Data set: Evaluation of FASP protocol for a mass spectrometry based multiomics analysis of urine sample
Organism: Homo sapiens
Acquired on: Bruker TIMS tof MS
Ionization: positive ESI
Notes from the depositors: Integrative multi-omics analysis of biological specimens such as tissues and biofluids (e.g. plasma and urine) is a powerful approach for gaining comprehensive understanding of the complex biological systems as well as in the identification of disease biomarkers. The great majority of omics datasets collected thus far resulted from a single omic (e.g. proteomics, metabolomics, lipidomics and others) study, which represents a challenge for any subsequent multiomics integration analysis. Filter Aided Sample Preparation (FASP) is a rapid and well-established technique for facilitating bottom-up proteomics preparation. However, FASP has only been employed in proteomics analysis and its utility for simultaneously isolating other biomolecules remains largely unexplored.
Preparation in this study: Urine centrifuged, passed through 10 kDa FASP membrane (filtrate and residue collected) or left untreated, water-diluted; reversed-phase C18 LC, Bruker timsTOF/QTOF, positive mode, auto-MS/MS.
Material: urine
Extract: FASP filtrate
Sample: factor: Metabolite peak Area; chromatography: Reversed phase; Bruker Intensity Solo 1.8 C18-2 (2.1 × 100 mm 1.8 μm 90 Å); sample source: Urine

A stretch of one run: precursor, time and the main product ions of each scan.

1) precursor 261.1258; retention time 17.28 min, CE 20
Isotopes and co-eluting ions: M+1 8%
{"mz": [59.9235, 191.9513, 204.8226, 211.8917, 231.8758, 261.1278],
 "y": [0.05, 0.05, 0.05, 0.05, 0.05, 1.00]}

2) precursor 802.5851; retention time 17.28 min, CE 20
{"mz": [124.9966, 146.9794, 184.0709, 185.0747, 601.5121, 621.4762, 623.4913, 780.5449, 784.5731, 785.5753],
 "y": [0.08, 0.13, 1.00, 0.09, 0.12, 0.08, 0.10, 0.08, 0.17, 0.15]}

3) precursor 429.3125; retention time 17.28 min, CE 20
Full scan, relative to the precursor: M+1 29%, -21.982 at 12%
{"mz": [45.0333, 114.0907, 114.9637, 124.0655, 135.0730, 162.8301, 226.9476, 316.2219, 411.2887, 429.3110],
 "y": [0.14, 0.06, 0.12, 0.02, 0.02, 0.02, 0.12, 0.10, 0.08, 1.00]}

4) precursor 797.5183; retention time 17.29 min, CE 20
{"mz": [146.9797, 184.0706, 185.0721, 758.5590, 780.5402, 781.5414, 782.5571, 783.5535, 785.5759, 797.5186],
 "y": [0.22, 1.00, 0.05, 0.09, 0.13, 0.05, 0.07, 0.05, 0.07, 0.09]}

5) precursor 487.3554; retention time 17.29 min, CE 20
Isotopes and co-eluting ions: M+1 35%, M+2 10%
{"mz": [45.0328, 78.0758, 121.0623, 147.1085, 233.1556, 249.7409, 258.3078, 292.1882, 313.2750, 487.3530],
 "y": [0.23, 0.02, 0.06, 0.11, 0.02, 0.02, 0.02, 0.07, 0.04, 1.00]}

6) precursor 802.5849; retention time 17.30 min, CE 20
{"mz": [146.9800, 184.0705, 185.0755, 601.5140, 623.4952, 782.5543, 784.5757, 785.5773, 800.6705, 802.5862],
 "y": [0.13, 1.00, 0.12, 0.06, 0.11, 0.08, 0.25, 0.11, 0.07, 0.06]}

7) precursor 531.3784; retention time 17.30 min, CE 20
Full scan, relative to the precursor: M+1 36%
{"mz": [51.9833, 56.0581, 89.0569, 92.1158, 171.9598, 192.8647, 265.2679, 268.2740, 337.0345, 531.3808],
 "y": [0.02, 0.02, 0.11, 0.02, 0.02, 0.02, 0.06, 0.02, 0.02, 1.00]}

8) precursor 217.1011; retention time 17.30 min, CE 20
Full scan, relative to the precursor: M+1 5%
{"mz": [53.0388, 149.9834, 161.0941, 174.9863],
 "y": [1.00, 0.14, 0.72, 0.14]}

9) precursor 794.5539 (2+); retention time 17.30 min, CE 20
{"mz": [146.9798, 184.0708, 780.5408, 781.5439, 782.5545, 796.5159, 806.5548, 807.5576, 808.5710, 809.5782],
 "y": [1.00, 0.85, 0.85, 0.53, 0.30, 0.23, 0.60, 0.28, 0.41, 0.25]}

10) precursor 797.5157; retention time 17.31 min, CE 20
{"mz": [146.9798, 162.9534, 184.0712, 575.4999, 780.5411, 781.5466, 782.5555, 784.5778, 786.5893, 797.5237],
 "y": [0.30, 0.06, 1.00, 0.08, 0.14, 0.06, 0.09, 0.06, 0.07, 0.09]}

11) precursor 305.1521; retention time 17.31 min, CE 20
{"mz": [45.0344, 47.8076, 78.3343, 87.7167, 107.5151, 156.3713, 176.4029, 219.1738, 221.0906, 305.1541],
 "y": [0.69, 0.12, 0.12, 0.12, 0.12, 0.12, 0.12, 0.38, 0.32, 1.00]}

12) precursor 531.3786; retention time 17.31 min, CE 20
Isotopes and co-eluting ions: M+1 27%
{"mz": [45.0331, 71.8846, 93.0914, 195.9405, 232.7382, 258.1506, 293.9366, 465.3969, 519.4258, 531.3795],
 "y": [0.18, 0.03, 0.03, 0.04, 0.03, 0.14, 0.03, 0.10, 0.08, 1.00]}

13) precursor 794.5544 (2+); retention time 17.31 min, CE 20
{"mz": [146.9794, 184.0708, 597.4786, 780.5427, 781.5453, 782.5535, 796.5139, 806.5561, 807.5610, 808.5712],
 "y": [0.69, 0.84, 0.25, 1.00, 0.41, 0.37, 0.23, 0.40, 0.27, 0.23]}

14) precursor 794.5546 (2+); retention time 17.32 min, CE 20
{"mz": [146.9794, 184.0705, 597.4757, 780.5399, 781.5428, 782.5524, 796.5150, 806.5562, 807.5557, 808.5705],
 "y": [0.55, 1.00, 0.22, 0.61, 0.24, 0.17, 0.37, 0.42, 0.39, 0.35]}

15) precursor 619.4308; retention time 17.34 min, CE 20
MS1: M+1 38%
{"mz": [124.9964, 135.1151, 184.0723, 226.9503, 312.3183, 369.3459, 521.4156, 572.9938, 599.4576, 619.4329],
 "y": [0.11, 0.10, 0.07, 0.08, 0.07, 0.05, 0.07, 0.15, 0.07, 1.00]}

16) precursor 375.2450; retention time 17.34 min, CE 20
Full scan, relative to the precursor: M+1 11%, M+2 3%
{"mz": [90.9747, 198.0477, 211.0351, 228.1620, 287.6833, 347.4166, 375.2451],
 "y": [0.04, 0.04, 0.04, 0.01, 0.02, 0.02, 1.00]}

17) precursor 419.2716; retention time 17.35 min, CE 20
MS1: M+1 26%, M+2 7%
{"mz": [40.0260, 69.0692, 90.9939, 112.0475, 128.9265, 149.0189, 149.0437, 239.1434, 245.7283, 419.2711],
 "y": [0.08, 0.07, 0.02, 0.03, 0.02, 0.15, 0.02, 0.07, 0.02, 1.00]}

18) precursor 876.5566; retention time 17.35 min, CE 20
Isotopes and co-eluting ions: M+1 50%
{"mz": [623.4949, 626.5082, 749.4952, 750.4988, 806.5506, 807.5551, 808.5692, 849.5294, 874.5382, 876.5503],
 "y": [0.31, 0.37, 0.72, 0.28, 0.80, 0.35, 0.54, 0.34, 1.00, 0.50]}

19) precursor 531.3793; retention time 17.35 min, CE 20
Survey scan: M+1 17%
{"mz": [45.0373, 89.0572, 90.0115, 121.0636, 132.9732, 146.1185, 279.7942, 282.2710, 464.3847, 531.3800],
 "y": [0.11, 0.12, 0.02, 0.10, 0.02, 0.02, 0.02, 0.02, 0.06, 1.00]}

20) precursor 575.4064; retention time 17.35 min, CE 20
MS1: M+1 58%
{"mz": [73.0286, 96.0119, 148.0361, 177.1385, 354.8923, 393.2019, 413.2889, 439.2893, 484.3193, 575.4073],
 "y": [0.09, 0.02, 0.02, 0.02, 0.09, 0.07, 0.06, 0.02, 0.02, 1.00]}

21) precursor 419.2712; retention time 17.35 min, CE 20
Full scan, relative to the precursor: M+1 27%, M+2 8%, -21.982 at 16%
{"mz": [41.0380, 136.1822, 137.0475, 166.1180, 168.2169, 183.0101, 185.0163, 193.7826, 337.1614, 419.2703],
 "y": [0.06, 0.01, 0.05, 0.07, 0.01, 0.01, 0.03, 0.01, 0.01, 1.00]}

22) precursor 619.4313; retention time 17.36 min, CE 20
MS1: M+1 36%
{"mz": [94.0446, 137.1299, 148.9232, 216.9137, 233.1866, 278.1949, 337.3523, 550.4239, 617.4332, 619.4296],
 "y": [0.01, 0.06, 0.05, 0.06, 0.07, 0.05, 0.07, 0.04, 0.05, 1.00]}

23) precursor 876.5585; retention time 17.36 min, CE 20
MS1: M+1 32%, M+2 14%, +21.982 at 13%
{"mz": [146.9791, 184.0704, 623.4904, 624.4957, 625.5037, 780.5334, 806.5576, 807.5596, 809.5731, 876.5502],
 "y": [0.69, 0.43, 1.00, 0.51, 0.62, 0.37, 0.83, 0.33, 0.43, 0.57]}

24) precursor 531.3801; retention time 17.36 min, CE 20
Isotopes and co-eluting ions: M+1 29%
{"mz": [175.1168, 184.0705, 283.1989, 336.2582, 359.2013, 391.3253, 396.2929, 418.0252, 485.3429, 531.3803],
 "y": [0.09, 0.04, 0.06, 0.05, 0.09, 0.04, 0.03, 0.04, 0.06, 1.00]}

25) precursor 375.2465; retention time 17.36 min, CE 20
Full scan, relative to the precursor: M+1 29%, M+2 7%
{"mz": [78.0202, 185.1468, 208.9097, 297.1199, 317.2204, 330.0935, 344.0418, 355.7306, 373.0077, 375.2458],
 "y": [0.01, 0.01, 0.01, 0.03, 0.05, 0.03, 0.01, 0.01, 0.02, 1.00]}

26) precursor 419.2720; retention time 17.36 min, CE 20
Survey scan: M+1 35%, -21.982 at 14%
{"mz": [40.9595, 90.9757, 112.0469, 142.9366, 155.0086, 162.9388, 221.2243, 334.1607, 409.2132, 419.2735],
 "y": [0.07, 0.09, 0.01, 0.09, 0.06, 0.04, 0.06, 0.08, 0.03, 1.00]}

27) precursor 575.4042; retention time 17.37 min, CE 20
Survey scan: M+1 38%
{"mz": [57.0690, 265.2453, 266.2804, 454.2887, 455.3246, 489.0103, 492.7929, 513.4040, 573.4783, 575.4058],
 "y": [0.12, 0.08, 0.05, 0.07, 0.06, 0.05, 0.09, 0.05, 0.04, 1.00]}

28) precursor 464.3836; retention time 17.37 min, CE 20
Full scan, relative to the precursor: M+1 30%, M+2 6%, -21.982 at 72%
{"mz": [68.8889, 100.8928, 127.0314, 151.8080, 330.2278, 367.1030, 387.0795, 395.0088, 405.1084, 464.3829],
 "y": [0.01, 0.01, 0.06, 0.01, 0.05, 0.04, 0.02, 0.03, 0.08, 1.00]}

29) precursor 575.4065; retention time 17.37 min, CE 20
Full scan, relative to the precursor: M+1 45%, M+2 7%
{"mz": [48.0088, 120.0010, 128.1498, 157.1171, 189.8513, 194.0890, 208.1063, 464.4144, 485.3398, 575.4056],
 "y": [0.01, 0.01, 0.08, 0.01, 0.01, 0.01, 0.01, 0.03, 0.04, 1.00]}

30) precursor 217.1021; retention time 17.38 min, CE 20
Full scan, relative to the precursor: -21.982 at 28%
{"mz": [170.1262, 176.0691, 179.0388, 217.1048],
 "y": [0.24, 0.24, 0.24, 1.00]}
